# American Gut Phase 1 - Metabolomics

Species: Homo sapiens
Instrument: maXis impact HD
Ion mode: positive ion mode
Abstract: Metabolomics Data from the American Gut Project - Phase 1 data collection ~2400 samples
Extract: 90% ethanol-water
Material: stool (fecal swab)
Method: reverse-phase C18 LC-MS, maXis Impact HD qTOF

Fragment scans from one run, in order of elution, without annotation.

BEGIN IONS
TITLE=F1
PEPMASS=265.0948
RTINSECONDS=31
265.096 4
246.135 4
231.077 4
219.080 5
211.050 34
194.033 4
193.038 100
176.027 5
175.026 48
163.028 5
147.032 10
137.963 3
114.090 5
84.958 11
END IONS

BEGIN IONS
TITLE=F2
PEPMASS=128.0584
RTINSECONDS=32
128.058 19
126.091 13
119.055 71
114.982 13
111.043 100
101.061 20
99.043 25
88.965 14
87.041 16
83.049 94
END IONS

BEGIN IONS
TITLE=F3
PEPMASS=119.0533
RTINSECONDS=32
119.052 100
110.097 13
110.048 53
101.036 8
100.076 18
END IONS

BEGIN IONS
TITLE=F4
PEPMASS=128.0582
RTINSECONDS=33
126.051 17
120.031 23
119.056 49
118.019 23
111.065 27
111.043 48
105.032 23
88.971 25
87.045 28
86.094 12
83.046 100
74.974 21
END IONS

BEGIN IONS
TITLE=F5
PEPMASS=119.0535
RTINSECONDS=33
119.053 100
107.035 5
101.041 4
98.030 7
80.018 7
END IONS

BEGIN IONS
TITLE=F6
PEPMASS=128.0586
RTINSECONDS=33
125.051 8
121.051 12
113.963 15
111.044 100
111.024 18
105.068 14
104.076 16
101.061 10
101.044 16
99.040 8
86.095 14
84.960 10
83.048 54
END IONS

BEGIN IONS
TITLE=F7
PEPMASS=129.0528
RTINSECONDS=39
129.053 100
119.964 13
118.034 7
111.045 13
111.027 11
101.060 20
87.044 35
86.058 9
83.049 34
END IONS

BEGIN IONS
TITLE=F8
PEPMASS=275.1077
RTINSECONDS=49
275.105 100
260.062 11
239.061 9
230.970 11
215.058 10
193.034 17
190.015 10
165.048 12
165.008 8
163.066 8
158.970 9
156.973 8
129.029 14
113.055 9
END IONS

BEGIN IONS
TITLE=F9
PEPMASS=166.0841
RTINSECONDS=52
166.087 60
164.048 14
162.007 6
149.057 8
143.981 7
142.969 10
131.072 6
128.024 8
127.051 7
125.014 8
120.080 100
102.965 6
84.959 11
84.937 6
END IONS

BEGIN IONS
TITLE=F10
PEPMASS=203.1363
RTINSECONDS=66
200.943 4
183.205 3
179.038 4
168.062 4
157.139 23
156.137 100
140.140 3
138.129 4
138.110 5
132.099 7
131.000 3
130.006 3
124.032 3
86.094 10
END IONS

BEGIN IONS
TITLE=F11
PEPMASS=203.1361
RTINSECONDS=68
185.040 7
183.951 5
163.937 5
160.984 5
157.141 42
156.136 100
138.133 5
132.095 7
118.940 7
114.083 8
END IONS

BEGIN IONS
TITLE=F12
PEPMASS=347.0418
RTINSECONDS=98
347.041 100
329.026 26
302.045 34
286.042 17
285.038 30
267.035 20
242.055 22
241.049 28
218.993 30
200.985 45
175.004 23
172.990 19
156.992 29
138.984 25
END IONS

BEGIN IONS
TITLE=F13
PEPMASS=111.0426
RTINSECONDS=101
111.042 63
109.018 4
93.039 2
87.006 3
84.080 3
83.048 100
END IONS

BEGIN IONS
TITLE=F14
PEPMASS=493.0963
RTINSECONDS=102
349.041 11
348.035 14
347.041 100
346.034 33
329.029 12
302.042 8
285.041 21
284.033 6
283.046 6
267.029 13
241.046 7
218.995 9
200.982 6
138.982 9
END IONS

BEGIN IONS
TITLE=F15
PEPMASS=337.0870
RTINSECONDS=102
337.085 3
335.056 2
318.087 3
317.083 10
293.033 2
275.043 2
273.087 3
255.082 2
237.075 3
231.095 3
209.039 16
192.032 7
191.028 100
145.013 2
END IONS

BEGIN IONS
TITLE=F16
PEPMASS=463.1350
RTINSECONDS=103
318.086 22
317.082 100
316.093 20
315.092 72
299.071 15
297.080 12
274.094 13
273.090 29
255.079 34
253.062 26
227.106 14
211.091 18
203.025 20
185.013 13
END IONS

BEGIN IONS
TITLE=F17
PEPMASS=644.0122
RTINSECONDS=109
644.010 100
641.218 6
640.987 12
559.980 6
536.053 8
508.996 6
487.904 7
470.977 6
455.006 5
409.119 6
408.990 6
371.045 5
325.021 8
165.946 7
END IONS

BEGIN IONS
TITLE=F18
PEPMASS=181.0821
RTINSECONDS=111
181.083 100
171.019 6
165.070 9
161.943 10
159.971 22
158.962 7
157.976 22
152.949 6
141.965 12
139.041 10
123.042 8
103.000 6
97.968 10
90.945 5
END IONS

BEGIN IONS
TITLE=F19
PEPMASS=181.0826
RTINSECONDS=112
181.082 100
163.022 6
159.966 7
158.969 4
152.954 6
141.955 4
124.084 4
123.040 29
111.120 6
97.970 8
END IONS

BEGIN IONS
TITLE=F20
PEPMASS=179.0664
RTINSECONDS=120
179.063 41
165.046 9
160.096 11
159.946 7
157.051 7
155.972 23
151.006 11
119.048 100
98.983 14
86.974 6
86.097 12
END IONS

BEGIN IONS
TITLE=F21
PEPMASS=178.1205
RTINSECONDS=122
178.122 100
167.028 7
160.098 7
149.005 6
133.050 8
131.001 5
120.049 11
119.049 29
117.947 6
91.053 6
END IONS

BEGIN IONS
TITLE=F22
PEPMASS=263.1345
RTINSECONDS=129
263.131 24
261.188 2
261.130 100
232.121 2
192.048 2
172.936 3
153.075 3
131.001 3
120.079 4
END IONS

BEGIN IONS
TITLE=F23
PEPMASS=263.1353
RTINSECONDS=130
263.134 28
261.129 100
185.092 2
END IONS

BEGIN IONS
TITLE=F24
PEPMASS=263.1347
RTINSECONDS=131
263.135 33
261.129 100
245.091 2
230.009 2
187.983 2
183.060 2
178.107 2
171.003 2
142.011 3
END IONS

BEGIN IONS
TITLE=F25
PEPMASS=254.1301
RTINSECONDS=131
239.149 100
235.115 7
207.121 12
193.156 3
189.104 4
177.113 8
151.096 8
147.063 5
141.957 3
133.086 28
121.085 12
103.036 16
89.058 39
87.042 5
END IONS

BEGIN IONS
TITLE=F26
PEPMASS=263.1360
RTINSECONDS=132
263.138 47
261.127 100
258.021 8
249.272 7
170.063 5
166.080 5
160.079 7
159.089 7
149.038 6
144.085 6
133.088 9
115.058 7
114.057 5
86.094 7
END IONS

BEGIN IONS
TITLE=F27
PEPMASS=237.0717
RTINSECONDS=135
237.071 100
226.001 7
218.051 10
212.961 6
201.018 6
193.036 9
169.012 7
167.003 8
163.032 7
153.023 7
144.036 9
121.028 10
115.936 6
89.059 19
END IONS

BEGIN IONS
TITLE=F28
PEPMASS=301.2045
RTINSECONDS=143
284.178 10
283.174 100
239.148 3
195.121 4
177.111 14
133.084 26
89.058 23
END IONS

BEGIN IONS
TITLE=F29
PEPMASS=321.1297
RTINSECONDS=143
321.133 31
319.134 100
261.128 11
END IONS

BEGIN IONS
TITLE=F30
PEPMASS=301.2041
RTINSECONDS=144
284.178 12
283.174 100
195.121 4
177.111 14
133.085 24
89.059 23
END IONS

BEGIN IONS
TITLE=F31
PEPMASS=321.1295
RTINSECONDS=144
321.130 16
319.136 100
319.092 2
261.129 8
END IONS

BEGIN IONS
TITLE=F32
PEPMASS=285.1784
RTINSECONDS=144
285.178 8
283.174 44
240.152 7
239.146 4
195.120 6
179.118 5
178.113 9
177.110 28
134.088 27
133.084 74
133.058 4
90.063 24
89.059 100
87.043 4
END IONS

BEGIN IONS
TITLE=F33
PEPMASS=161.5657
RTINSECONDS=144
152.929 6
151.009 11
148.056 66
145.017 14
139.982 10
139.050 100
126.041 32
117.036 10
113.038 21
END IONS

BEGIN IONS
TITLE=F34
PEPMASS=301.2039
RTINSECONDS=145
285.177 2
284.177 14
283.174 100
239.146 2
195.120 2
177.111 13
133.084 27
89.058 28
END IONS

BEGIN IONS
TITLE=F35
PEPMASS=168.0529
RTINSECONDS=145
168.053 100
150.048 5
148.065 13
143.992 7
139.054 7
135.026 4
133.037 8
130.045 7
126.096 8
126.047 8
122.042 7
117.040 11
102.968 7
END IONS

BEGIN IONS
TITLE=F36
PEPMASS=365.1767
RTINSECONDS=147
365.174 100
363.163 27
348.165 10
347.166 10
323.122 17
321.115 12
247.144 11
238.951 9
228.136 10
189.063 9
188.000 9
177.018 13
150.096 15
119.083 8
END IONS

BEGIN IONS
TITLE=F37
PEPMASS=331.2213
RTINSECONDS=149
331.223 62
315.268 8
272.086 11
240.977 10
208.127 8
187.157 16
186.149 100
183.148 8
178.031 9
168.144 24
149.013 7
130.093 13
130.064 7
112.075 10
END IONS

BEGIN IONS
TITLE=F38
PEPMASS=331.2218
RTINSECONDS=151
331.221 100
329.199 6
329.170 6
314.096 6
214.073 5
187.148 15
186.148 51
173.127 9
168.136 11
156.077 5
146.058 7
117.072 6
89.056 8
88.079 5
END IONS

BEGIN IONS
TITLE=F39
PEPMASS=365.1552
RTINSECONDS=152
365.157 100
363.163 93
363.071 2
319.140 3
END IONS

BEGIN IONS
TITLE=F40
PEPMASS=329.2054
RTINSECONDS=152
329.206 4
327.199 94
284.176 3
283.172 6
240.155 2
239.147 6
221.138 8
186.148 2
178.115 5
177.111 46
134.088 7
133.085 100
90.062 6
89.059 87
END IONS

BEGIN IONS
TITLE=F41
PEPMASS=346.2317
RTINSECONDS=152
344.228 8
329.204 5
328.203 31
327.200 100
283.173 3
239.147 4
221.137 5
178.115 3
177.111 18
134.090 3
133.084 45
90.061 2
89.059 47
END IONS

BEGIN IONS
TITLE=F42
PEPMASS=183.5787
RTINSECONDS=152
179.002 7
173.130 9
163.025 25
161.064 100
159.964 12
148.056 49
145.015 17
142.921 9
139.049 26
126.043 15
124.991 10
122.042 7
117.042 8
97.968 9
END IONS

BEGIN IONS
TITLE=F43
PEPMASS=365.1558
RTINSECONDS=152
365.156 37
363.162 100
305.156 8
END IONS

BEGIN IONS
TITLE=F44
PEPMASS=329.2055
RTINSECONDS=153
329.205 4
327.200 79
327.147 3
283.175 8
239.148 6
221.135 10
195.121 3
178.113 4
177.111 45
134.088 9
133.085 100
107.067 2
90.062 5
89.059 93
END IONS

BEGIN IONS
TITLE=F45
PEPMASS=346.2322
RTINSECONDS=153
344.228 4
329.205 4
328.203 32
327.200 100
283.173 3
239.147 3
221.137 4
177.111 14
134.089 4
133.085 42
90.062 2
89.059 36
END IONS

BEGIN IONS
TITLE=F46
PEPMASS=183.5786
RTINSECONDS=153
181.038 27
163.027 9
161.062 100
159.967 13
148.057 15
145.017 21
141.965 11
141.938 11
139.051 64
131.975 10
126.041 31
123.082 8
114.025 9
97.967 17
END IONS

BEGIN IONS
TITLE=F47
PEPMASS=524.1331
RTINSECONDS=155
524.136 100
349.110 7
348.098 43
346.096 8
298.162 6
284.142 25
214.050 9
181.005 16
168.102 18
166.086 16
151.093 8
150.091 19
136.073 6
135.053 20
END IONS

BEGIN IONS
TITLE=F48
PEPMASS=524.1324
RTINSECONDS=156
524.132 100
522.154 41
348.106 66
347.123 9
346.116 16
311.079 11
285.138 8
284.138 27
214.052 13
182.065 11
181.006 9
151.095 14
150.091 28
135.056 20
END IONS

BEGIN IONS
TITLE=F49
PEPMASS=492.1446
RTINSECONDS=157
492.143 100
417.069 4
317.113 13
316.112 47
311.082 5
282.124 6
182.061 37
167.026 4
166.030 4
151.088 5
150.090 8
141.077 5
135.052 9
120.078 5
END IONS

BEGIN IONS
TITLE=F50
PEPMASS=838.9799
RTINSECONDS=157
713.722 9
650.242 12
614.170 9
488.558 10
469.087 10
427.151 11
423.160 14
210.075 18
204.085 19
188.092 100
170.078 30
138.053 26
128.071 14
109.027 11
END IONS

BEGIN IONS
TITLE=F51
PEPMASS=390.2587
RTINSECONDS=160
388.254 16
373.232 4
372.230 23
371.227 100
327.201 3
283.174 3
221.137 5
177.111 21
134.087 3
133.085 38
90.062 2
89.059 36
END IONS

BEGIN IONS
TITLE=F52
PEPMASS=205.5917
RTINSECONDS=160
199.057 16
190.045 16
189.042 20
187.026 12
183.076 100
183.029 11
181.042 21
163.029 36
161.064 85
159.044 14
153.075 11
145.015 43
139.049 45
126.044 20
END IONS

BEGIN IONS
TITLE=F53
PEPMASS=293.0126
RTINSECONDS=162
293.015 100
291.152 11
275.089 9
274.149 8
255.794 9
246.136 8
212.085 8
196.086 9
195.112 8
193.136 8
175.106 9
137.004 9
130.080 9
109.101 8
END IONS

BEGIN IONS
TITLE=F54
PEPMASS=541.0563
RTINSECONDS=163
273.026 10
272.034 8
271.031 100
157.013 2
156.010 44
END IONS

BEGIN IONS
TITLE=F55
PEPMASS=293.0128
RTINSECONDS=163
293.012 100
291.160 14
260.079 5
258.078 6
233.091 5
229.045 11
202.106 11
193.135 6
190.944 5
189.980 6
185.168 7
185.094 5
145.067 7
93.041 5
END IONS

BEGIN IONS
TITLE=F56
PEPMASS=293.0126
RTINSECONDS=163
293.010 100
284.177 7
275.130 9
246.066 8
226.045 11
202.107 9
199.086 8
193.140 10
158.997 8
154.074 8
132.069 8
129.067 8
120.076 8
105.045 8
END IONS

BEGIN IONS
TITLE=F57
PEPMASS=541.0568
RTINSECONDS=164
538.279 3
469.030 2
362.119 2
273.028 8
272.033 12
271.997 2
271.031 100
210.006 2
157.013 3
156.010 55
150.081 2
116.026 2
108.043 3
92.051 4
END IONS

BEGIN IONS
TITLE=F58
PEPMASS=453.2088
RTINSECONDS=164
453.208 94
451.213 100
450.167 3
363.164 3
230.010 2
203.102 3
END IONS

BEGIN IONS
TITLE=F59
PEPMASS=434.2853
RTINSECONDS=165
434.286 2
432.280 32
417.257 6
416.257 25
415.253 100
371.227 3
327.198 4
265.162 3
221.137 6
178.115 2
177.111 20
134.090 3
133.085 44
89.059 43
END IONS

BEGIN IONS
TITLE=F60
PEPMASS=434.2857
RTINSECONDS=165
432.280 32
417.259 4
416.257 20
415.254 100
371.226 4
327.200 3
309.191 2
265.163 3
221.136 6
177.111 17
134.088 2
133.085 37
89.059 29
END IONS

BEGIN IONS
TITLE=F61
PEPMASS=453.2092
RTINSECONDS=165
453.209 100
451.216 73
393.210 5
319.121 2
276.863 2
236.000 3
217.039 18
216.032 4
207.997 2
202.015 5
152.072 2
END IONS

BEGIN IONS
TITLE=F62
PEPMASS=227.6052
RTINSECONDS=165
225.066 11
207.051 45
206.091 7
205.091 100
189.042 16
184.077 7
183.077 49
176.066 7
174.072 15
163.025 19
161.064 71
145.017 32
125.027 7
109.065 7
END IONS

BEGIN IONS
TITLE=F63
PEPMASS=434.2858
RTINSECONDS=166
432.280 32
417.259 5
416.256 22
415.253 100
371.228 4
327.202 3
309.191 2
265.165 3
221.137 7
177.111 20
134.087 3
133.085 35
90.061 2
89.059 32
END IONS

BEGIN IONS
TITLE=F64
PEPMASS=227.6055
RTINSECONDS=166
207.053 18
205.091 100
198.997 11
196.086 16
189.039 25
183.078 39
183.055 12
165.047 11
163.023 16
161.064 54
161.033 16
145.018 39
126.043 10
113.042 16
END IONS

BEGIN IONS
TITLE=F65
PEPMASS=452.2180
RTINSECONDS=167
452.217 100
436.036 2
394.213 4
393.210 37
235.999 9
218.041 3
217.039 44
216.032 3
202.015 15
END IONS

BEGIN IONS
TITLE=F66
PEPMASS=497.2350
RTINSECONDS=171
497.236 100
495.241 53
393.205 2
275.104 1
221.139 1
96.041 1
END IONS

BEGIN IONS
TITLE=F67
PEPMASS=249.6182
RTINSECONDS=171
234.074 9
233.069 35
227.102 100
207.051 29
205.089 34
196.081 11
189.042 26
183.077 32
181.035 8
174.072 8
163.025 16
161.065 32
145.016 16
89.059 9
END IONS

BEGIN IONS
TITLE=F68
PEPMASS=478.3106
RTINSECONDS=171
478.315 3
476.306 58
461.285 4
460.283 24
459.279 100
415.255 3
371.228 3
309.190 2
265.163 5
221.137 7
177.111 20
134.088 2
133.085 34
89.059 28
END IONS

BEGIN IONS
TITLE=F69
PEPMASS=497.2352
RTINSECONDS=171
497.236 93
495.241 100
438.238 3
437.234 4
END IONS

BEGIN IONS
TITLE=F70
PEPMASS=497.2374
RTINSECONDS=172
497.238 21
495.241 100
437.236 10
END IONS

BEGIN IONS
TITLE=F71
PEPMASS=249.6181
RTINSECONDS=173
233.068 42
227.105 100
227.016 14
207.049 14
205.087 33
189.040 10
183.078 34
181.034 13
161.062 41
148.057 15
139.054 12
130.172 12
89.057 10
76.038 8
END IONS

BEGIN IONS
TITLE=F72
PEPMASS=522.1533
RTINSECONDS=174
522.153 47
347.120 13
346.118 36
343.043 9
325.096 37
313.136 11
198.055 100
182.065 13
180.049 14
166.026 10
151.100 13
150.091 15
149.070 47
136.073 12
END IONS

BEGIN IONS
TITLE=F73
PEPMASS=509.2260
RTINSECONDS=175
507.240 51
507.164 67
506.162 72
479.241 35
393.066 36
330.136 100
312.126 42
290.072 36
182.061 49
177.095 34
149.068 39
135.094 38
120.082 66
89.057 39
END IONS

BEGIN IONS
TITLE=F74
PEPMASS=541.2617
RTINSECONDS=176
541.261 100
539.268 36
511.147 1
497.209 1
453.711 1
414.964 1
407.188 1
380.818 1
319.090 1
307.110 1
283.074 1
198.085 1
180.102 1
173.061 1
END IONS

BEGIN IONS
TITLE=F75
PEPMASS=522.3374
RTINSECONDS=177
522.337 6
520.332 91
505.313 4
504.309 22
503.305 100
459.279 3
309.192 3
265.164 4
221.137 7
177.111 23
134.088 5
133.085 40
131.068 3
89.059 41
END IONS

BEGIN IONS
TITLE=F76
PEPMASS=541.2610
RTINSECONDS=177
541.263 100
539.266 77
539.095 2
502.352 2
481.260 3
END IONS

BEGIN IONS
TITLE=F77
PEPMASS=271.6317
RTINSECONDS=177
251.082 34
249.118 100
233.067 67
227.103 87
207.052 61
205.087 20
196.085 18
189.044 43
183.083 14
163.029 39
161.061 47
156.011 17
145.014 20
139.053 23
END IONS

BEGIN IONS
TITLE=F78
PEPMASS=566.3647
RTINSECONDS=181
566.363 6
564.359 100
549.338 4
548.336 16
547.332 60
309.190 2
265.163 2
221.137 3
177.111 11
133.085 26
89.059 20
END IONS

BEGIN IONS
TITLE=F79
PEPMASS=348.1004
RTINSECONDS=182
348.099 100
346.113 20
315.128 14
291.032 9
284.142 10
239.116 9
180.996 16
168.100 30
150.090 44
141.954 9
136.071 24
135.054 39
121.090 15
120.076 33
END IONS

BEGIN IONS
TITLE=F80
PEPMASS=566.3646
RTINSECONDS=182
566.364 6
564.359 100
549.337 4
548.335 16
547.332 64
265.164 3
221.136 4
177.111 12
133.085 25
89.059 23
END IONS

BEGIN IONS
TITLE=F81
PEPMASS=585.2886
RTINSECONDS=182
585.290 100
583.292 68
579.495 2
539.296 1
526.275 2
525.278 4
453.169 1
447.026 1
440.529 1
289.023 1
247.031 1
END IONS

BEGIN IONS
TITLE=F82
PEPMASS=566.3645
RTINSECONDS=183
566.365 5
564.358 100
564.277 2
549.342 3
548.336 16
547.331 65
283.172 2
265.167 3
221.136 5
177.111 16
175.095 2
134.089 2
133.085 36
89.059 41
END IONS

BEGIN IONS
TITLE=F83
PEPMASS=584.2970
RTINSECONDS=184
584.296 100
526.289 9
525.285 54
509.478 2
420.157 2
402.220 2
395.990 3
389.195 2
355.046 3
287.060 4
261.802 3
240.071 2
201.116 4
142.120 2
END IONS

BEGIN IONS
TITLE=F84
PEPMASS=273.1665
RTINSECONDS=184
273.166 100
250.013 7
242.041 5
188.014 10
187.995 6
182.046 5
177.108 5
157.963 4
153.913 3
153.866 6
149.092 4
132.059 8
97.096 4
81.029 6
END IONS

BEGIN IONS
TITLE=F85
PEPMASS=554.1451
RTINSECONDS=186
554.147 100
379.115 8
378.112 40
362.092 6
361.103 14
360.100 82
297.139 9
296.138 36
282.117 9
281.112 30
280.106 25
266.092 12
230.050 6
166.086 8
END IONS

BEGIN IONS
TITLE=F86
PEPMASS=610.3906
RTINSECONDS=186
610.390 5
608.385 100
593.362 2
592.362 11
591.359 43
221.137 3
177.111 13
175.096 2
134.088 2
133.085 33
131.069 3
89.059 35
87.043 4
END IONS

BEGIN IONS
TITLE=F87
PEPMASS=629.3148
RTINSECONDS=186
629.312 100
627.315 31
627.263 4
585.283 2
583.303 1
518.838 1
511.143 2
447.969 2
443.168 1
408.110 1
315.152 1
257.115 2
190.090 1
105.070 1
END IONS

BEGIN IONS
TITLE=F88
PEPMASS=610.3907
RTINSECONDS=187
610.389 6
608.386 100
593.365 3
592.364 12
591.359 44
221.136 3
177.111 10
133.085 25
89.059 23
87.043 2
END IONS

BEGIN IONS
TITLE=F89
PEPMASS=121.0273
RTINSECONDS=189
121.027 100
119.028 3
END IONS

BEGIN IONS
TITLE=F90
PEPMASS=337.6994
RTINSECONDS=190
329.189 48
315.658 18
315.157 75
277.097 24
251.079 19
233.069 40
207.052 25
189.043 24
188.102 45
177.114 23
166.091 68
144.076 49
133.084 30
89.059 100
END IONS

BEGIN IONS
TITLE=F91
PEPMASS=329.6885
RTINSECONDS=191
327.208 7
232.130 9
217.105 7
188.102 44
178.119 9
177.113 19
173.077 5
166.091 62
144.076 38
133.085 56
107.074 6
90.061 5
89.059 100
87.042 7
END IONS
